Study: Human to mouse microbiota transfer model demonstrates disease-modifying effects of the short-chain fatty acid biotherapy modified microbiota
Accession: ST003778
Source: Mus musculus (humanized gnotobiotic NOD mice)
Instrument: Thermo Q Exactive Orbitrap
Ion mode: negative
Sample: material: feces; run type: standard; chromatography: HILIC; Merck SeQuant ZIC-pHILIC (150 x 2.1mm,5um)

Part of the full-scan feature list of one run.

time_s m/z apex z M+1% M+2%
1037 511.7851 3.9e4 - - -
1038 534.7918 3.4e4 - - -
1038 406.8583 3.1e4 - - -
1039 484.7976 3.1e4 - - -
1040 628.7477 3.9e4 - - -
1041 441.8148 8.9e4 - - -
1041 522.7780 4.4e4 - - -
1041 468.8242 3.7e4 - - -
1041 420.8220 3.5e4 - - -
1042 380.8474 6.1e4 - - -
1042 720.7031 2.9e4 - - -
1043 248.9274 3.3e4 - - -
1043 272.8645 3.0e4 - - -
1044 387.8354 3.9e4 - - -
1044 564.7702 3.6e4 - - -
1044 638.7318 3.1e4 - - -
1044 142.0509 3.0e4 - - -
1045 208.9349 8.3e4 - - -
1045 396.8222 4.0e4 - - -
1045 248.9113 4.0e4 - - -
1045 572.7604 3.7e4 - - -
1045 236.4063 3.3e4 - - -
1046 550.7888 5.8e4 - - -
1046 325.8754 5.2e4 - - -
1046 572.7550 3.9e4 - - -
1046 256.4020 3.4e4 - - -
1046 342.8652 3.3e4 - - -
1046 503.7968 3.3e4 - - -
1047 391.8418 1.3e5 - - -
1047 296.8738 1.2e5 - - -
1047 556.7793 6.0e4 - - -
1047 462.8104 4.8e4 - - -
1047 700.7095 3.7e4 - - -
1047 515.7918 3.1e4 - - -
1047 404.8487 2.9e4 - - -
1048 252.8923 1.3e5 - - -
1048 316.8693 1.2e5 - - -
1048 419.8257 8.6e4 - - -
1048 581.7804 3.7e4 - - -
1048 605.7405 3.3e4 - - -
1048 343.8389 2.9e4 - - -
1049 452.8114 8.8e4 - - -
1050 461.8119 7.6e4 - - -
1050 586.7569 4.6e4 - - -
1050 214.9340 3.4e4 - - -
1050 320.8962 3.2e4 - - -
1051 438.8073 3.9e4 - - -
1051 309.3842 3.3e4 - - -
1051 301.3952 3.3e4 - - -
1051 570.7833 3.2e4 - - -
1051 647.7285 2.9e4 - - -
1052 439.8447 3.2e4 - - -
1052 354.8741 3.2e4 - - -
1053 260.8798 6.9e4 - - -
1053 303.9029 4.2e4 - - -
1053 440.8182 3.9e4 - - -
1053 338.8377 3.8e4 - - -
1053 374.8317 3.2e4 - - -
1053 513.7809 3.0e4 - - -
1053 362.3657 2.9e4 - - -
1054 297.8861 9.1e4 1 28 -
1054 706.7241 3.8e4 - - -
1054 386.8396 3.5e4 - - -
1054 375.8448 3.0e4 - - -
1055 154.9474 1.0e5 - - -
1055 502.7846 4.7e4 - - -
1055 619.7465 3.4e4 - - -
1055 509.8122 3.4e4 - - -
1055 363.8352 3.1e4 - - -
1055 240.8812 3.1e4 - - -
1055 314.8588 2.8e4 - - -
1056 511.7843 4.4e4 - - -
1056 628.7459 3.4e4 - - -
1056 678.7270 3.0e4 - - -
1056 576.7620 3.0e4 - - -
1056 720.7034 2.9e4 - - -
1057 235.9535 1.1e5 - - -
1057 378.8533 3.6e4 - - -
1057 631.7551 3.0e4 - - -
1057 477.7872 2.9e4 - - -
1058 506.8022 4.9e4 - - -
1058 478.8285 3.8e4 - - -
1058 94.9737 3.3e4 - - -
1059 542.7996 3.6e4 - - -
1060 372.8584 5.9e4 - - -
1060 329.8813 2.8e4 - - -
1061 463.8078 3.8e4 - - -
1061 523.7773 3.2e4 - - -
1061 714.7106 3.1e4 - - -
1062 232.8960 1.1e5 - - -
1062 472.8064 7.5e4 - - -
1062 94.9915 3.8e4 - - -
1062 550.7821 3.8e4 - - -
1062 534.7905 3.5e4 - - -
1063 322.8616 1.4e5 - - -
1063 491.7892 5.1e4 - - -
1063 706.7246 4.2e4 - - -
1063 210.9317 4.0e4 - - -
1064 689.7139 3.9e4 - - -
1064 597.7535 3.8e4 - - -
